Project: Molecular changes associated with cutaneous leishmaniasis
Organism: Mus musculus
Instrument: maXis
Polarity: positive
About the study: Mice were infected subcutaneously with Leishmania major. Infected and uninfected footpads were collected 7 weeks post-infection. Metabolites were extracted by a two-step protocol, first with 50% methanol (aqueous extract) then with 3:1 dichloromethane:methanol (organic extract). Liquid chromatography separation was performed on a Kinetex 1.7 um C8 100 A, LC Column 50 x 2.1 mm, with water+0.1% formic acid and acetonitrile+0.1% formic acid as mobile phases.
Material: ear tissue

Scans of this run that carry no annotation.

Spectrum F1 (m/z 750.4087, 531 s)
strong (>30%): 709.3821 710.3857
medium (5-30%): 711.3768 693.3533 712.3834 331.1488 694.3548 219.0955 317.0356 147.1183 653.3210 471.1490 695.3555 387.2136 487.1760 489.1688
weak (<5%): 333.0705 696.3569 173.1360 184.0776 631.4280 335.0625 505.1971 271.0777 332.1514 473.1586 637.2883 191.1451 237.1054 677.3253 287.1068 269.1029 409.2275 220.0990 746.8187 225.1649

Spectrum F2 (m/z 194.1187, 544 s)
strong (>30%): 135.0471 107.0509
medium (5-30%): 120.0571 133.0730 120.0396 80.0532 110.1009 152.0411 154.1055

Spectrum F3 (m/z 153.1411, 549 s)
strong (>30%): 153.1412
medium (5-30%): 98.0883 125.1104
weak (<5%): 138.1667 79.0582 82.0552 83.0590 125.0902 137.1062

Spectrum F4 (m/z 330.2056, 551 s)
strong (>30%): 124.0904 83.0632 165.1162 148.0878 107.0629 207.1239
medium (5-30%): 172.0903 125.0762 189.1144 174.0981 230.1429 84.0654 95.0872 150.0694
weak (<5%): 149.0912 166.1228 231.1270 80.0533 177.0822 164.9602 208.1378 166.0922 206.7728 208.1117 248.1523 125.9134 190.1028 94.0712

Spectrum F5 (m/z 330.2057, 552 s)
strong (>30%): 124.0892 83.0629 165.1171 148.0893
medium (5-30%): 207.1279 107.0643 166.0988 230.1402 125.0721 189.1218 84.0482
weak (<5%): 149.0794 232.1310 208.1287 174.0703 150.0677 231.1440 231.1238 238.0137 190.1239

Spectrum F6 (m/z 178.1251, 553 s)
strong (>30%): 91.0569 178.1240 119.0512
medium (5-30%): 137.1070 163.0497 95.0587 120.0550 138.1054

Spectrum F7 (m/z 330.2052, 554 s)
strong (>30%): 124.0901 165.1165 83.0631 148.0900
medium (5-30%): 107.0634 207.1253 230.1417 189.1173 166.1012 84.0481 190.1062 125.0720 125.0932 231.1302 149.0879 166.1216 208.1334 137.0625
weak (<5%): 150.0685 186.1145 330.2051 191.1130 218.9069 231.1609 232.8774 248.1488 82.0706 108.0721 126.0758 133.1033 80.0544 118.9697 165.0946 272.1533 218.8690 201.0788

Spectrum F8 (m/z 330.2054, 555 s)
strong (>30%): 124.0894 148.0895 83.0627 165.1165
medium (5-30%): 230.1429 107.0635 207.1268 189.1152 80.0523 166.1140 82.0673
weak (<5%): 290.9045 173.0882 229.1346 219.8875 206.1350 84.0667 119.0850 149.0904 211.0919 108.0660 125.0912 167.0623 221.0888 123.0949 149.0710 164.0846 150.1049 123.9662 84.0483 273.1528

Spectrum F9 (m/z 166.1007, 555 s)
strong (>30%): 124.0892
medium (5-30%): 83.0640 107.0619 166.0999 103.0561
weak (<5%): 84.0499 93.0469 110.9598 148.0856 94.0655 83.9735 113.9179 119.9662

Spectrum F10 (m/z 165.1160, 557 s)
strong (>30%): 124.0902 107.0611 83.0647 165.1167
medium (5-30%): 148.0918 108.0719 123.0817 122.0750 116.9752 95.0510
weak (<5%): 88.8626

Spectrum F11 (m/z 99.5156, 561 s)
strong (>30%): 97.0122
medium (5-30%): 88.0104 98.0110 74.9413 96.0136 87.0079 89.0051 90.9420

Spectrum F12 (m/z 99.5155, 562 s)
strong (>30%): 97.0121 96.0113 87.0073 88.0076
medium (5-30%): 86.9931 90.9458 74.9414 98.0134 87.9782

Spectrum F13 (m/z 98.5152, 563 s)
strong (>30%): 87.0070 96.0136 93.0101 84.0045
medium (5-30%): 95.0158 97.0113 90.9499 86.0106 89.9554 78.0048 74.9991 93.9582 88.9533 74.9389
weak (<5%): 92.9517

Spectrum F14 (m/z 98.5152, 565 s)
strong (>30%): 87.0065 96.0124 90.9506 97.0115
medium (5-30%): 84.0043 88.9564 93.0092 86.0102 87.0365 89.9524
weak (<5%): 75.0016 85.9827

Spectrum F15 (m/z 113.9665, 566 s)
strong (>30%): 90.9507 108.9614
medium (5-30%): 100.9465 100.0101
weak (<5%): 89.9544 91.0033 92.9538 110.9658

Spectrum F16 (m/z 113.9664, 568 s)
strong (>30%): 90.9507
medium (5-30%): 108.9609 100.9456
weak (<5%): 113.9649 91.0050 74.9409 108.0129

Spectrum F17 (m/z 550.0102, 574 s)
strong (>30%): 133.9736 247.9351 115.9629 90.9520 245.9374
medium (5-30%): 151.9776 527.4928 319.9291 90.0181 234.9696 131.9761 268.9212 452.7741 175.9930 245.9110 110.9625 250.9195 297.8484 222.9706 286.9348 140.9873 185.9532 321.9306 117.9659 351.8443 74.9362 370.7897 173.0224 263.8958 508.1053 526.9946 200.9836 286.9043 148.0065 518.9886 432.7418

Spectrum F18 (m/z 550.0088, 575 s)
strong (>30%): 115.9638 247.9325 133.9722 319.9380 90.9499
medium (5-30%): 74.9366 95.0108 151.9873 108.9610 321.9227 202.9653 526.9955 92.9456 206.9367 299.9292 175.9889 248.9191 110.0824 241.9419 247.0121 232.9221 184.9607 245.9377 339.9509 110.9570 266.9310 240.7975 246.9222 279.9111 243.9412 341.9371 518.0049 268.9253 246.0168 391.7645 395.8569

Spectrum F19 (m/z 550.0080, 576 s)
strong (>30%): 133.9741 115.9638 90.9502 74.9366
medium (5-30%): 265.9474 526.9926 247.9306 131.9754 245.9412 151.9825 527.9975 108.9634 250.9121 182.9661 185.9521 116.9655 212.9192 337.7456 426.9249 321.9248 454.9641 203.9608 203.9912 450.8470 206.9560 97.1023 129.1031 451.9532 519.8237 102.9401 129.9853 305.9851 518.4869 135.0462 252.9741 358.8762

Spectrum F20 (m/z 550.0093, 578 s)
strong (>30%): 133.9724 247.9362 115.9629 95.0133 151.9844 90.9506
medium (5-30%): 108.9616 185.9521 131.9779 245.9362 299.9284 212.9242 248.9199 246.9364 342.9250 74.9373 339.9427 321.9384 117.9636 433.9395 268.9262 318.8607 545.9550 136.0575 166.9424 319.9373 250.9105 409.7485 501.9612 411.9494 335.1777 152.1481 266.9263 186.9693 265.9378 392.8149

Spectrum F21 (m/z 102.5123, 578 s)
strong (>30%): 85.5232 76.5187
medium (5-30%): 85.4410 97.0277 98.0101 85.7875
weak (<5%): 85.7271

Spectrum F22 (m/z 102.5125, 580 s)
strong (>30%): 97.0298 79.0219 77.9794

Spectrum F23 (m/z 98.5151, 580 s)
strong (>30%): 87.0069 96.0133
medium (5-30%): 93.0131 88.9555 97.0117 74.9553 92.9060 90.9500

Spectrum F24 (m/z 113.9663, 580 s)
strong (>30%): 90.9502 108.9607
medium (5-30%): 100.9456
weak (<5%): 113.9666

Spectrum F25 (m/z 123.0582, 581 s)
strong (>30%): 99.9501 90.9509 108.9600 117.9613 123.0582
medium (5-30%): 80.0554 99.0061 100.9447 113.9673 114.9763 116.9744
weak (<5%): 108.9400

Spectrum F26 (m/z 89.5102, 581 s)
strong (>30%): 81.9388 87.0038 86.0084 78.0003

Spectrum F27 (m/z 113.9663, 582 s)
strong (>30%): 90.9506 108.9608
medium (5-30%): 100.9461
weak (<5%): 113.9655

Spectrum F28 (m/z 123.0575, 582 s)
strong (>30%): 99.9513 117.9605 90.9506 123.0585 80.0529
medium (5-30%): 113.9656 106.0334 109.9486 80.9339 108.9430 108.9606 100.9427 98.9432 101.9509 115.9534 100.9549 114.9728
weak (<5%): 80.1162 112.8473

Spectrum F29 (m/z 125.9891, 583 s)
strong (>30%): 84.9628
medium (5-30%): 102.9728 120.9834 120.9627
weak (<5%): 113.9520 85.0495 98.0329 115.9446 115.9310 121.9546 74.9383

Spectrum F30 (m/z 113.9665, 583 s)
strong (>30%): 90.9506 108.9614
medium (5-30%): 100.9459
weak (<5%): 113.9671

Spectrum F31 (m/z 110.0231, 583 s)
strong (>30%): 87.0075 96.0124
medium (5-30%): 105.0199 86.0087 99.9502 90.9494 95.0149
weak (<5%): 87.0342 78.0018 93.0158 107.0248 94.9508 104.0211 83.0009 95.9620

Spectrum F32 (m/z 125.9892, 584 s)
strong (>30%): 84.9624 102.9718
medium (5-30%): 120.9813 118.9484
weak (<5%): 108.0589 89.9571 86.9667 100.9562 102.9510

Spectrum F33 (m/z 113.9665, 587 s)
strong (>30%): 90.9504 108.9607
medium (5-30%): 100.9458
weak (<5%): 113.9663

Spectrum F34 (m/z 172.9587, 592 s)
strong (>30%): 90.9063
medium (5-30%): 99.0056 84.9632 107.9511 131.9294 108.9168 91.9046 131.9543 149.9428 141.9624 125.9707 80.9937 128.9840 131.0572 143.9764 152.9672 87.9736 90.9492 131.9734 168.9571 92.8998 100.9453 118.9086 78.9989 117.0434 108.9604 88.9524 140.9244 126.9278 151.9463 148.9780
weak (<5%): 149.0293 152.9441

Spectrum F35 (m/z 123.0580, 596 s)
strong (>30%): 123.0579 80.0530 99.9524
medium (5-30%): 117.9607 90.9501 108.9610 106.0303 80.9316 78.0387 115.9826 96.0471 79.0420 81.0552
weak (<5%): 97.9365 79.0581 119.0625 115.9440 118.0142

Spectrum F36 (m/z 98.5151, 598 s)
strong (>30%): 96.0112 87.0064 93.0135
medium (5-30%): 81.9442 92.9502 89.9537

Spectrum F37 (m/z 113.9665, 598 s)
strong (>30%): 90.9508
medium (5-30%): 108.9606 100.9474 113.9684 99.0125

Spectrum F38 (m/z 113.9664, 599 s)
strong (>30%): 90.9509 108.9606
medium (5-30%): 100.9463
weak (<5%): 91.0056 92.9533

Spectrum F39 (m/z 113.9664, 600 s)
strong (>30%): 90.9508 108.9610
medium (5-30%): 100.9466
weak (<5%): 113.9644 91.0073

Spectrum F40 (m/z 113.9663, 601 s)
strong (>30%): 90.9505 108.9609
medium (5-30%): 100.9452
weak (<5%): 113.9668 89.9554
